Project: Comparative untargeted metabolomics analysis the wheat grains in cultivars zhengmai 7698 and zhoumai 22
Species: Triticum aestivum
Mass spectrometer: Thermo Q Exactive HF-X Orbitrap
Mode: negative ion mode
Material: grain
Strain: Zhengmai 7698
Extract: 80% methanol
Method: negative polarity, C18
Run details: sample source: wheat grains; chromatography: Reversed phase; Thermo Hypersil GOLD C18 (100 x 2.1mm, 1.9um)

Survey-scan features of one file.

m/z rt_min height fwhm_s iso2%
168.989 5.60 4.2e7 5 -
209.118 5.60 3.6e7 5 -
191.107 5.60 2.6e7 5 -
321.096 5.60 2.1e7 5 -
449.203 5.60 1.6e7 4 -
212.979 5.60 1.2e7 4 -
401.182 5.61 3.2e7 8 -
391.271 5.61 1.6e7 8 -
437.276 5.61 1.2e7 6 -
337.151 5.63 1.0e7 5 -
399.166 5.65 3.9e7 5 -
373.130 5.65 2.4e7 5 -
273.017 5.65 8.5e6 19 -
173.081 5.66 1.2e7 4 -
307.140 5.68 5.6e7 5 2
131.070 5.68 2.7e7 4 -
535.313 5.70 2.9e7 8 -
183.066 5.71 1.9e7 4 -
365.146 5.71 1.8e7 5 -
259.001 5.72 1.3e7 24 -
301.072 5.72 1.3e7 4 -
195.102 5.73 3.3e7 4 -
341.103 5.73 1.2e7 4 -
263.090 5.73 8.9e6 5 -
180.989 5.74 2.2e7 8 -
287.150 5.74 1.4e7 4 -
225.008 5.74 1.1e7 6 -
244.985 5.74 9.3e6 11 -
170.987 5.74 8.3e6 38 -
533.297 5.79 1.1e7 18 -
276.992 5.79 9.3e6 25 -
116.995 5.80 8.7e6 49 -
149.096 5.81 6.8e7 5 -
237.113 5.81 6.4e7 5 -
305.101 5.81 2.5e7 5 -
133.065 5.81 8.8e6 4 -
239.129 5.82 9.2e7 5 -
307.117 5.82 1.7e7 5 -
195.139 5.82 1.4e7 4 -
192.989 5.83 1.5e7 20 -
291.008 5.83 1.2e7 28 -
187.097 5.84 1.1e8 4 -
209.079 5.84 5.2e7 4 -
277.067 5.84 1.0e7 4 -
125.096 5.84 9.3e6 4 -
343.213 5.85 1.4e7 15 -
243.124 5.85 1.2e7 8 -
171.102 5.87 1.8e7 4 -
393.286 5.87 9.7e6 6 -
204.989 5.89 1.3e7 21 -
323.014 5.91 1.1e7 31 -
228.990 5.91 9.5e6 16 -
389.255 5.92 1.3e7 21 -
218.986 5.92 1.0e7 5 -
247.000 5.92 1.0e7 35 -
262.976 5.92 8.6e6 4 -
298.943 5.93 1.8e8 4 4
563.344 5.93 1.7e7 7 -
421.281 5.94 2.9e7 5 -
375.276 5.95 1.2e7 7 -
521.334 5.96 1.5e7 8 -
137.023 5.96 1.1e7 4 -
519.318 5.99 3.1e7 11 -
355.020 5.99 8.5e6 29 -
339.008 5.99 8.3e6 36 -
308.998 6.00 1.2e7 29 -
561.329 6.00 1.1e7 11 -
665.377 6.00 1.1e7 9 -
517.302 6.00 1.1e7 21 -
145.086 6.00 1.0e7 4 -
663.361 6.00 9.0e6 12 -
547.349 6.05 1.5e7 6 -
296.997 6.05 9.1e6 32 -
373.011 6.05 8.5e6 37 -
307.119 6.06 1.5e7 5 -
264.991 6.06 1.2e7 22 -
371.244 6.07 1.1e7 14 -
341.004 6.08 1.1e7 36 -
112.985 6.09 3.3e7 35 -
325.202 6.12 1.1e7 11 -
223.097 6.15 1.1e7 4 -
268.984 6.18 1.4e7 4 -
327.218 6.22 3.9e7 13 -
179.071 6.22 1.1e7 4 -
256.985 6.23 8.4e6 8 -
373.260 6.24 2.2e7 12 -
215.129 6.24 1.1e7 4 -
405.286 6.27 2.1e7 6 -
112.984 6.28 3.7e7 12 -
331.249 6.29 3.8e7 5 -
403.270 6.29 1.0e7 8 -
503.323 6.30 2.4e7 7 -
242.176 6.31 1.3e7 5 -
501.307 6.32 2.9e7 8 -
227.129 6.34 9.1e6 5 -
289.106 6.35 1.7e7 5 -
243.100 6.35 1.0e7 5 -
329.234 6.37 5.3e7 8 -
397.221 6.38 1.1e7 8 -
374.245 6.39 1.1e8 4 3
307.192 6.39 3.3e7 5 -
357.265 6.39 3.1e7 11 18
305.176 6.39 2.3e7 5 -
420.251 6.39 1.7e7 4 -
431.171 6.40 1.5e7 5 -
375.179 6.40 9.4e6 5 -
425.253 6.40 8.5e6 12 -
112.984 6.42 3.7e7 3 -
193.087 6.42 3.6e7 4 -
207.102 6.42 3.0e7 4 -
355.249 6.42 1.7e7 11 -
318.980 6.44 2.5e7 4 -
287.223 6.44 1.6e7 5 -
362.970 6.44 9.6e6 4 -
545.334 6.46 1.1e7 6 -
239.129 6.47 1.2e7 4 -
261.111 6.47 9.6e6 5 -
112.984 6.49 3.9e7 5 -
223.028 6.51 1.2e7 14 -
112.984 6.55 4.0e7 2 -
112.985 6.60 4.0e7 6 -
309.171 6.61 1.6e7 4 -
313.239 6.62 2.0e7 5 -
309.207 6.64 5.7e7 5 2
377.195 6.64 1.6e7 5 -
293.176 6.65 1.2e7 5 -
236.105 6.65 8.3e6 4 -
112.984 6.66 4.0e7 5 -
311.223 6.67 3.4e7 5 -
379.211 6.67 9.2e6 5 -
307.192 6.69 4.1e7 4 -
375.179 6.69 8.5e6 4 -
368.977 6.73 1.9e7 4 -
112.984 6.77 4.2e7 5 -
263.165 6.77 1.6e7 4 -
285.126 6.84 1.4e7 5 -
313.239 6.91 1.4e8 4 2
381.226 6.91 3.7e7 4 3
194.082 6.93 3.2e7 4 -
311.223 7.03 2.2e7 9 -
418.974 7.06 1.7e7 4 -
112.984 7.08 4.1e7 14 -
491.267 7.11 1.7e7 5 5
112.984 7.15 4.2e7 8 -
266.104 7.19 1.2e7 5 -
313.239 7.20 4.6e7 5 2
381.226 7.20 1.0e7 5 -
233.155 7.26 1.6e7 5 -
112.984 7.30 4.1e7 4 -
243.197 7.34 1.8e7 4 -
112.984 7.37 4.1e7 4 -
174.955 7.44 4.5e7 184 -
112.984 7.44 4.2e7 4 -
243.196 7.47 1.8e7 4 -
112.984 7.48 4.1e7 2 -
347.223 7.50 1.5e7 5 3
112.984 7.54 4.3e7 7 -
293.212 7.54 3.7e7 5 2
361.200 7.54 1.3e7 6 -
295.228 7.58 9.0e6 4 -
221.154 7.59 1.1e7 4 -
269.212 7.64 9.2e6 6 -
112.984 7.70 4.3e7 8 -
165.040 7.70 1.8e7 4 7
112.984 7.77 4.4e7 4 -
293.212 7.86 3.8e7 11 -
250.145 7.86 1.4e7 5 -
295.228 7.87 1.3e8 5 2
363.215 7.87 3.9e7 5 3
431.203 7.87 9.5e6 5 -
265.148 7.91 4.4e8 5 4
333.135 7.91 4.4e7 5 4
271.228 7.91 2.5e7 5 -
737.496 7.91 1.1e7 31 -
804.576 7.91 9.7e6 46 -
714.553 7.91 8.7e6 34 -
736.493 7.94 2.2e7 34 -
112.984 7.97 4.6e7 21 -
269.212 7.99 1.4e7 4 -
311.223 8.09 9.6e6 4 -
619.422 8.13 1.1e7 22 11
271.228 8.15 5.8e7 4 2
339.215 8.15 1.8e7 4 2
311.202 8.19 1.2e7 5 -
721.366 8.20 9.2e6 4 9
242.943 8.25 1.1e7 164 -
378.918 8.26 1.1e7 146 -
310.931 8.26 1.0e7 150 -
297.243 8.32 2.5e8 5 2
365.231 8.32 7.5e7 5 3
433.218 8.32 1.7e7 5 4
375.327 8.33 5.5e7 15 -
501.206 8.33 1.2e7 5 4
309.174 8.34 6.5e7 5 2
112.984 8.35 5.3e7 14 -
376.330 8.36 1.4e7 15 -
421.332 8.36 8.4e6 16 5
311.169 8.40 2.0e7 8 4
112.984 8.42 5.2e7 25 -
562.315 8.43 1.0e7 5 7
279.164 8.44 2.2e7 5 4
223.028 8.45 1.8e7 5 -
239.059 8.45 9.7e6 5 -
474.263 8.46 2.7e7 5 4
441.301 8.48 9.4e6 4 -
723.382 8.50 3.8e7 5 11
677.376 8.50 3.0e7 5 8
791.369 8.50 8.4e6 5 13
559.312 8.51 1.2e7 5 8
277.217 8.52 8.3e6 6 -
353.200 8.56 3.6e7 5 3
512.299 8.63 1.2e7 6 5
505.257 8.64 1.5e7 5 5
562.315 8.66 7.2e7 5 6
502.294 8.66 3.5e7 5 5
630.303 8.66 1.0e7 5 9
723.382 8.68 1.6e8 5 10
677.376 8.68 1.3e8 4 9
791.369 8.68 3.5e7 5 12
829.580 8.68 2.7e7 42 -
397.135 8.68 2.0e7 4 3
859.356 8.68 1.2e7 5 14
745.503 8.68 1.1e7 120 -
745.363 8.68 8.4e6 4 10
397.226 8.69 1.8e7 5 4
393.276 8.71 1.3e7 5 4
269.212 8.72 9.3e6 5 -
476.278 8.76 7.8e7 5 4
544.266 8.76 2.2e7 5 5
441.253 8.76 8.4e6 5 -
768.555 8.77 1.1e7 47 -
649.344 8.77 8.9e6 7 9
110.975 8.78 1.3e7 168 -
316.948 8.80 5.1e7 158 -
828.575 8.81 5.5e7 46 -
561.328 8.83 5.2e7 4 7
344.280 8.83 9.7e6 5 -
529.302 8.88 9.6e6 5 6
595.289 8.93 3.4e7 6 -
700.306 8.95 1.3e7 6 8
564.331 8.96 2.1e8 6 6
504.310 8.96 8.2e7 6 4
632.318 8.96 2.6e7 6 7
325.184 8.96 2.1e7 9 5
995.611 8.96 9.8e6 4 19
476.278 8.97 5.2e8 6 4
544.266 8.97 9.5e7 6 5
612.253 8.97 2.9e7 6 6
680.241 8.97 1.9e7 7 8
520.268 8.98 4.1e7 5 5
435.210 8.98 1.1e7 6 5
748.228 8.98 1.1e7 7 8
542.250 8.98 1.0e7 6 -
110.975 9.00 1.2e7 5 -
561.328 9.01 2.4e8 5 7
279.233 9.01 1.2e8 6 2
515.322 9.01 4.0e7 5 6
653.376 9.01 2.0e7 5 9
490.294 9.01 1.8e7 5 4
629.316 9.01 9.2e6 5 8
826.561 9.02 1.2e8 34 -
293.179 9.02 1.0e8 5 4
507.273 9.02 6.8e7 6 5
699.381 9.02 2.5e7 5 8
361.167 9.02 9.4e6 5 -
575.260 9.02 9.1e6 5 -
766.540 9.04 2.4e7 32 -
827.564 9.05 5.8e7 33 -
579.285 9.05 9.8e6 6 6
895.552 9.06 8.3e6 24 -
112.984 9.09 5.1e7 32 -
588.898 9.10 1.7e7 96 -
452.278 9.10 1.6e7 5 5
894.548 9.10 1.4e7 24 -
112.985 9.11 4.9e7 4 -
384.935 9.11 3.2e7 134 -
452.923 9.11 2.6e7 118 -
520.910 9.11 2.2e7 96 5
656.886 9.11 1.0e7 75 -
526.315 9.12 1.4e7 5 7
271.228 9.13 1.2e7 4 -
368.280 9.17 1.7e7 7 4
768.293 9.18 1.7e7 8 -
564.331 9.19 9.4e8 6 6
504.310 9.19 4.8e8 6 5
1083.663 9.19 5.3e7 4 21
1345.891 9.19 1.0e7 6 57
554.302 9.20 9.8e6 7 31
632.318 9.21 8.9e7 7 7
595.289 9.21 7.7e7 5 7
279.233 9.21 4.6e7 7 -
223.028 9.21 2.3e7 5 -
1151.650 9.21 1.8e7 5 24
1219.637 9.21 1.3e7 5 23
700.306 9.21 3.6e7 8 8
239.059 9.21 1.0e7 5 -
770.615 9.22 1.4e7 15 14
836.281 9.22 1.1e7 10 14
904.268 9.23 8.3e6 10 -
507.273 9.30 2.5e8 6 5
575.260 9.30 2.6e7 5 6
399.275 9.31 1.4e7 5 5
452.278 9.32 1.5e8 5 4
520.266 9.32 2.3e7 5 4
714.509 9.34 5.4e7 18 14
821.543 9.34 1.9e7 14 16
540.331 9.35 7.3e7 6 6
433.236 9.35 2.8e7 6 4
480.310 9.35 2.8e7 6 5
537.328 9.35 1.9e7 5 6
608.319 9.35 9.7e6 6 7
110.975 9.36 4.0e7 12 -
255.233 9.36 2.5e7 7 -
607.422 9.40 1.2e7 9 8
445.369 9.45 2.4e7 9 5
271.228 9.46 9.3e7 4 1
339.215 9.46 1.9e7 5 -
277.217 9.47 5.8e7 4 2
345.205 9.47 2.5e7 4 2
112.984 9.49 5.4e7 15 -
483.273 9.51 3.1e7 6 5
478.294 9.54 2.4e7 5 -
381.337 9.54 2.1e7 13 4
555.284 9.54 1.2e7 5 6
506.325 9.55 9.3e6 5 -
566.346 9.56 2.5e7 5 7
337.206 9.56 8.5e6 8 -
563.344 9.57 9.9e6 6 -
480.310 9.58 3.2e8 6 4
608.318 9.58 6.1e7 7 7
540.331 9.59 5.7e8 6 5
676.306 9.59 2.6e7 7 7
255.233 9.59 2.6e7 7 -
1035.663 9.59 2.2e7 4 20
744.294 9.59 1.5e7 8 8
1103.650 9.59 8.8e6 4 19
281.248 9.60 9.1e6 8 -
339.200 9.61 1.5e7 8 4
812.281 9.61 1.1e7 8 10
985.611 9.63 9.3e7 12 19
939.606 9.63 4.5e7 12 18
375.275 9.65 1.1e7 4 -
112.985 9.66 4.4e7 4 -
1053.598 9.68 9.9e6 19 -
571.289 9.70 7.1e7 6 5
483.214 9.77 9.1e6 4 -
415.226 9.78 4.7e7 7 4
551.260 9.78 2.1e7 6 -
253.217 9.81 7.2e7 5 2
441.301 9.81 1.1e7 5 -
483.273 9.83 3.7e8 5 -
566.346 9.83 6.5e7 7 6
506.325 9.83 3.3e7 7 5
392.317 9.83 2.1e7 5 5
255.233 9.83 1.9e7 7 -
770.615 9.83 1.6e7 9 14
426.301 9.83 8.7e6 4 -
714.509 9.84 2.3e8 9 11
375.275 9.84 1.5e8 5 3
112.984 9.84 4.4e7 5 -
478.294 9.84 4.2e7 5 -
409.236 9.84 1.9e7 6 3
745.503 9.84 1.9e7 9 16
343.285 9.84 1.8e7 5 -
381.232 9.84 1.7e7 6 4
311.259 9.84 1.6e7 4 -
337.311 9.84 1.3e7 5 -
313.275 9.84 1.1e7 5 -
365.246 9.84 1.1e7 6 35
509.288 9.84 9.9e6 5 -
473.327 9.84 9.4e6 5 -
446.377 9.85 1.2e7 11 -
1000.738 9.85 1.0e7 12 24
455.317 9.87 1.4e7 5 -
285.243 9.89 1.8e7 4 -
724.873 9.90 1.3e7 21 -
165.040 9.90 9.2e6 8 6
452.923 9.91 4.2e7 22 -
588.898 9.91 3.2e7 21 5
656.886 9.91 2.0e7 21 -
110.975 9.92 7.5e7 11 -
241.217 9.92 4.3e7 4 -
485.283 9.93 2.4e8 6 6
520.910 9.93 3.9e7 21 -
384.935 9.94 4.7e7 22 -
619.170 9.97 1.6e7 8 4
687.158 9.97 1.1e7 5 -
551.183 9.97 2.4e7 8 5
279.233 9.98 1.2e9 5 2
799.559 9.98 1.2e7 15 19
347.220 9.99 2.2e8 6 3
581.455 9.99 4.8e7 5 9
483.195 9.99 3.3e7 7 4
717.431 9.99 1.9e7 5 10
325.238 9.99 1.7e7 5 -
785.418 9.99 1.3e7 6 10
415.208 10.00 5.2e7 6 4
649.443 10.00 2.8e7 5 10
581.526 10.00 2.0e7 18 -
441.301 10.01 2.3e7 5 -
